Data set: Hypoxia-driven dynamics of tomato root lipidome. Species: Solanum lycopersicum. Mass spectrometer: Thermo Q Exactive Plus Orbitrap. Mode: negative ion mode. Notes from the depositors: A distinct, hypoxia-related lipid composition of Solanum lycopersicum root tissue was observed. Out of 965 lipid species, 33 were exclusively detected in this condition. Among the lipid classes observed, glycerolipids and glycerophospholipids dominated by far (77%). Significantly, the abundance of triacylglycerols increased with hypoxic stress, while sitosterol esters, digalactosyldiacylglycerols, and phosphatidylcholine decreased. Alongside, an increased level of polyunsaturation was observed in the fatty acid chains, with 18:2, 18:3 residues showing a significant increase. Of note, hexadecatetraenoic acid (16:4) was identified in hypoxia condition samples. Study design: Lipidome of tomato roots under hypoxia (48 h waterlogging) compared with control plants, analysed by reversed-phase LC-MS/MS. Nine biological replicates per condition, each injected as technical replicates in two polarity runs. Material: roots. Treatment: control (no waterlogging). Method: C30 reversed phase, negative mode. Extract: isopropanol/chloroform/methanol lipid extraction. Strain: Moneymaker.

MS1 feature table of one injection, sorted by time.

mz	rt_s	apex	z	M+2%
333.856	737	8.0e4	-	-
160.990	737	7.5e4	-	-
145.930	739	3.7e5	-	-
557.378	739	3.4e5	1	-
131.914	739	2.4e5	1	-
303.899	739	2.2e5	1	-
796.512	739	2.1e5	1	-
160.917	739	1.7e5	-	-
226.978	739	1.6e5	-	-
134.921	739	1.6e5	-	-
112.988	739	1.5e5	-	-
128.927	739	1.4e5	-	-
728.480	739	1.3e5	1	-
770.498	739	1.3e5	1	-
336.856	739	1.2e5	-	-
101.940	739	1.1e5	-	-
682.488	739	1.1e5	-	-
115.924	739	1.1e5	-	-
673.404	739	1.1e5	1	-
779.498	739	1.1e5	1	-
156.894	739	9.5e4	-	-
201.858	740	1.1e5	-	-
188.887	740	1.0e5	-	-
135.894	740	9.3e4	-	-
342.855	740	8.7e4	-	-
216.879	742	2.6e5	-	-
113.023	742	2.3e5	-	-
199.850	742	2.1e5	-	-
115.959	742	1.1e5	-	-
256.906	742	1.1e5	-	-
213.910	742	1.0e5	-	-
184.889	742	9.2e4	-	-
643.179	742	8.3e4	1	-
663.451	742	8.2e4	-	-
160.934	742	8.0e4	-	-
157.900	742	7.8e4	-	-
334.855	742	7.8e4	-	-
817.514	743	6.4e5	1	13
575.435	743	4.2e5	1	-
750.507	743	2.7e5	1	-
693.473	743	1.7e5	1	-
112.988	743	1.3e5	-	-
614.500	743	1.1e5	1	-
115.923	743	8.9e4	-	-
611.425	743	7.9e4	1	-
705.472	745	1.7e5	1	-
112.981	745	1.2e5	-	-
112.945	745	1.1e5	-	-
113.023	752	1.2e5	-	-
826.626	753	9.7e4	-	-
766.538	754	9.8e4	-	-
754.503	756	1.1e5	1	-
772.517	757	9.0e4	1	-
826.479	759	1.3e5	1	-
766.547	759	1.0e5	-	-
719.487	759	3.2e5	1	9
537.431	761	2.1e5	1	-
661.441	761	1.6e5	1	-
742.548	763	8.3e5	1	12
985.611	764	7.5e5	1	19
791.531	764	1.6e5	1	13
947.594	764	1.2e5	1	-
585.431	765	3.0e5	1	12
557.378	765	1.8e5	1	-
765.516	765	1.2e5	1	-
113.023	767	1.8e5	-	-
951.234	767	1.5e5	1	80
578.419	767	1.1e5	-	-
130.928	767	1.0e5	-	-
695.467	769	7.9e4	1	-
726.551	770	2.5e5	1	-
100.925	770	1.6e5	-	-
112.981	770	9.1e4	-	-
840.546	772	4.1e5	1	14
886.536	772	3.8e5	1	26
758.498	772	3.2e5	1	13
189.920	772	2.9e5	-	-
117.918	772	2.2e5	-	-
814.561	772	2.2e5	1	17
145.930	772	1.7e5	-	-
112.980	772	1.2e5	-	-
112.945	772	1.0e5	-	-
859.534	773	4.5e5	1	15
767.532	773	3.7e5	1	13
571.394	774	2.9e5	1	-
130.928	774	1.2e5	-	-
775.591	774	1.1e5	1	-
739.487	774	9.9e4	1	-
325.059	776	4.4e5	1	8
117.935	777	5.4e5	-	-
643.179	777	8.6e4	-	-
134.921	777	7.8e4	-	-
258.901	779	6.6e5	-	-
136.890	779	6.1e5	-	-
212.910	779	4.1e5	-	-
200.858	779	3.5e5	-	-
135.894	779	2.7e5	-	-
118.923	779	1.7e5	-	-
259.901	779	1.5e5	-	-
212.849	779	1.1e5	-	-
209.849	779	1.1e5	-	-
210.848	779	9.2e4	-	-
483.278	779	8.7e4	-	-
206.850	779	8.3e4	-	-
201.858	779	7.5e4	-	-
838.434	780	1.6e5	1	-
132.899	780	1.1e5	-	-
137.891	780	8.6e4	-	-
208.848	780	8.3e4	-	-
842.428	782	1.5e5	1	24
471.342	787	7.1e5	1	4
707.487	787	1.7e5	1	-
517.347	787	1.4e5	1	-
561.523	787	9.5e4	1	-
831.531	789	1.2e5	1	-
760.558	791	2.0e5	1	16
852.575	791	1.1e5	1	-
739.455	793	1.0e5	-	-
767.531	793	1.0e5	-	-
598.506	794	4.1e5	1	10
782.638	795	8.1e5	1	15
753.542	797	1.4e5	1	-
756.519	799	5.5e5	1	9
596.490	799	3.8e5	1	-
146.922	799	2.1e5	-	-
112.980	799	1.3e5	-	-
664.478	799	9.0e4	1	29
112.998	799	8.6e4	-	-
710.467	799	7.4e4	1	-
771.520	800	1.4e5	-	-
768.519	802	7.8e4	1	-
707.487	803	1.8e5	1	-
835.558	805	1.9e5	1	13
859.535	808	3.4e5	1	15
756.563	808	1.1e5	1	-
973.611	810	6.3e5	1	17
776.545	810	3.9e5	1	14
625.441	810	2.8e5	1	-
100.924	810	2.2e5	-	-
112.945	810	1.4e5	-	-
149.936	811	6.0e5	-	-
798.529	811	2.0e5	1	-
194.082	813	1.3e5	-	-
158.967	813	8.0e4	-	-
113.925	815	5.3e5	-	-
571.394	815	2.7e5	1	-
599.426	815	1.7e5	1	-
117.935	816	8.3e5	-	-
484.250	816	9.8e4	-	-
873.550	816	8.2e4	1	-
557.378	816	7.7e4	1	-
772.514	818	3.3e5	1	11
130.928	818	2.4e5	-	-
113.023	818	2.3e5	-	-
231.931	818	2.1e5	-	-
739.541	818	2.0e5	-	-
786.574	818	1.7e5	1	-
537.431	818	1.5e5	1	-
112.988	818	1.3e5	-	-
781.547	818	1.0e5	1	-
653.511	818	7.5e4	1	-
793.514	820	4.1e5	1	20
585.410	820	3.6e5	1	-
764.523	820	2.8e5	1	18
340.236	820	1.8e5	-	-
159.893	820	9.9e4	-	-
160.990	820	8.3e4	-	-
112.988	821	1.8e5	-	-
199.850	821	1.8e5	1	-
112.981	821	1.7e5	-	-
218.877	821	1.4e5	-	-
303.898	821	1.4e5	1	-
102.931	821	1.1e5	-	-
160.892	821	1.1e5	-	-
184.889	821	1.0e5	-	-
187.888	821	1.0e5	-	-
256.906	821	8.4e4	-	-
631.416	821	8.1e4	1	-
564.463	821	7.5e4	1	-
133.922	823	5.8e5	1	-
189.920	823	5.3e5	-	-
145.930	823	4.9e5	-	-
134.893	823	4.7e5	-	-
101.932	823	4.6e5	-	-
200.858	823	4.4e5	-	-
114.933	823	4.3e5	-	-
142.928	823	4.2e5	-	-
222.878	823	3.7e5	-	-
100.925	823	3.7e5	-	-
219.878	823	2.5e5	-	-
216.879	823	2.2e5	-	-
128.927	823	1.9e5	-	-
136.890	823	1.7e5	-	-
118.935	823	1.6e5	-	-
226.978	823	1.5e5	-	-
134.921	823	1.5e5	-	-
160.917	823	1.5e5	-	-
162.892	823	1.3e5	-	-
101.923	823	1.3e5	-	-
173.925	823	1.2e5	-	-
188.887	823	1.1e5	-	-
156.894	823	1.1e5	-	-
334.855	823	9.3e4	-	-
115.960	823	9.2e4	-	-
101.940	823	9.2e4	-	-
146.938	823	9.0e4	-	-
333.856	823	9.0e4	-	-
341.857	823	8.9e4	-	-
213.910	823	8.5e4	-	-
115.915	823	8.3e4	-	-
176.912	823	8.0e4	-	-
206.972	823	7.7e4	-	-
258.901	824	7.7e5	-	-
156.980	824	7.3e5	1	12
220.877	824	3.1e5	-	-
131.914	824	2.2e5	-	-
259.901	824	1.7e5	-	-
190.888	824	1.6e5	-	-
221.878	824	1.6e5	-	-
224.880	824	1.6e5	-	-
336.856	824	1.4e5	-	-
643.179	824	1.2e5	1	-
201.858	824	1.1e5	-	-
112.998	824	9.9e4	-	-
157.900	824	8.3e4	-	-
342.855	824	8.1e4	-	-
752.524	826	7.6e5	1	14
339.233	826	7.1e5	-	-
597.410	826	3.3e5	1	-
129.054	826	1.7e5	-	-
112.946	826	1.4e5	-	-
819.530	826	1.0e5	1	-
146.922	828	2.0e5	-	-
774.573	828	8.7e4	1	-
764.546	829	3.3e5	1	-
728.515	833	2.4e5	1	-
569.436	833	1.4e5	1	-
617.399	833	1.1e5	-	-
571.394	836	4.6e5	1	8
951.490	836	1.0e5	1	-
742.540	838	1.2e5	1	-
756.519	838	2.6e5	1	-
688.492	844	8.2e5	1	8
767.532	844	3.0e5	1	8
770.535	844	1.0e5	1	-
785.542	844	7.9e4	-	-
891.544	844	7.5e4	1	-
106.848	846	1.2e5	-	-
797.543	847	4.6e5	1	12
117.935	849	2.8e5	-	-
840.576	851	9.7e4	1	-
835.535	852	5.4e5	1	13
790.561	852	3.5e5	1	15
397.369	852	2.5e5	1	-
112.980	852	1.5e5	-	-
100.924	852	1.4e5	-	-
116.034	852	1.3e5	-	-
575.491	852	7.6e4	2	-
574.532	854	7.6e5	-	-
851.577	854	7.6e5	1	19
146.922	854	2.4e5	-	-
529.531	854	1.5e5	1	-
565.510	854	1.1e5	1	-
121.028	856	2.5e5	-	-
600.521	856	2.4e5	1	-
642.520	856	2.0e5	-	-
130.928	856	1.7e5	-	-
668.509	856	1.1e5	1	-
812.545	856	1.0e5	1	29
987.626	857	2.8e5	1	25
112.988	857	1.3e5	-	-
127.039	857	1.1e5	-	-
113.988	859	4.9e5	-	-
131.034	859	3.7e5	-	-
786.574	859	1.8e5	1	-
112.980	859	1.6e5	-	-
671.467	859	1.3e5	1	-
114.988	859	1.2e5	-	-
353.212	859	1.0e5	1	-
187.888	859	8.8e4	-	-
117.935	860	8.2e5	-	-
145.922	860	6.7e5	1	-
156.980	860	5.8e5	1	12
113.925	860	4.7e5	-	-
691.483	860	4.0e5	1	-
189.920	860	3.8e5	-	-
142.928	860	3.0e5	-	-
114.933	860	2.9e5	-	-
145.930	860	2.8e5	-	-
222.878	860	2.6e5	-	-
113.023	860	2.4e5	-	-
131.914	860	1.5e5	-	-
580.495	860	1.5e5	1	-
112.981	860	1.5e5	-	-
118.935	860	1.0e5	-	-
226.978	860	1.0e5	-	-
224.880	860	1.0e5	-	-
303.899	860	9.6e4	-	-
965.554	860	9.5e4	1	-
160.917	860	9.3e4	-	-
919.564	860	8.8e4	1	-
188.887	860	8.7e4	-	-
199.850	860	8.4e4	-	-
101.923	860	8.4e4	-	-
128.927	860	7.9e4	-	-
341.857	860	7.6e4	-	-
212.910	862	6.8e5	-	-
485.357	862	5.9e5	1	-
133.922	862	4.1e5	1	-
258.901	862	3.7e5	-	-
101.932	862	3.4e5	-	-
200.858	862	2.0e5	-	-
219.878	862	2.0e5	-	-
220.877	862	1.7e5	-	-
216.879	862	1.7e5	-	-
531.363	862	1.4e5	1	-
712.483	862	1.3e5	1	-
173.925	862	1.2e5	-	-
218.877	862	1.2e5	-	-
221.878	862	1.2e5	-	-
666.493	862	1.0e5	-	-
190.888	862	1.0e5	-	-
162.892	862	1.0e5	-	-
136.890	862	1.0e5	-	-
134.921	862	1.0e5	-	-
102.931	862	9.1e4	-	-
259.901	862	8.7e4	-	-
134.893	864	3.2e5	-	-
807.530	864	1.6e5	1	-
112.946	864	1.4e5	-	-
742.540	864	1.1e5	1	-
598.505	867	1.5e5	1	-
639.457	868	8.4e4	1	-
721.426	874	2.6e5	1	14
854.592	874	2.5e5	1	16
714.560	874	1.7e5	1	-
675.420	875	5.8e5	1	-
814.434	875	1.9e5	1	19
112.998	876	8.5e4	-	-
178.628	876	8.1e4	-	-
715.130	877	1.2e5	1	-
713.904	877	9.7e4	1	-
862.439	877	8.8e4	-	-
863.437	878	1.4e5	1	-
798.566	879	9.9e4	-	-
747.518	880	6.4e5	1	11
778.561	880	1.1e5	1	-
585.410	881	3.0e5	1	8
112.981	883	8.0e4	-	-
113.023	884	1.4e5	-	-
773.534	886	4.4e5	1	14
861.550	889	4.8e5	1	16
113.023	889	1.5e5	-	-
975.626	892	6.2e5	1	16
800.545	892	4.4e5	1	-
112.981	892	1.1e5	-	-
112.998	892	8.6e4	-	-
127.039	892	8.3e4	-	-
811.558	893	1.7e5	1	-
854.592	893	1.0e5	1	-
146.922	895	2.2e5	-	-
987.627	895	2.1e5	1	21
566.479	895	1.2e5	1	-
849.550	897	3.2e5	1	15
113.024	897	9.6e4	-	-
112.945	898	1.4e5	-	-
804.577	898	1.3e5	1	16
248.960	898	1.1e5	-	-
597.189	900	1.0e5	1	-
665.473	900	7.8e4	1	-
708.546	902	1.6e5	-	-
507.421	902	7.7e4	-	-
715.452	903	2.8e5	1	8
741.468	903	1.4e5	1	-
786.530	903	1.2e5	1	-
342.855	903	9.6e4	-	-
614.537	903	8.3e4	1	-
443.353	903	8.3e4	-	-
761.457	903	7.7e4	1	-
146.922	905	2.6e5	-	-
837.574	905	2.4e5	1	15
130.928	905	1.7e5	-	-
766.539	906	6.8e5	1	14
113.925	906	5.3e5	-	-
112.980	906	1.8e5	-	-
112.980	908	2.0e5	-	-
334.855	908	7.5e4	-	-
100.925	910	3.2e5	-	-
130.928	910	2.3e5	-	-
112.945	910	1.6e5	-	-
199.850	910	1.6e5	-	-
303.898	910	1.4e5	1	-
585.409	910	1.4e5	1	-
226.978	910	1.4e5	-	-
115.924	910	8.9e4	-	-
115.915	910	8.7e4	-	-
156.894	910	8.7e4	-	-
201.858	910	7.6e4	-	-
258.901	911	6.8e5	-	-
200.858	911	3.4e5	-	-
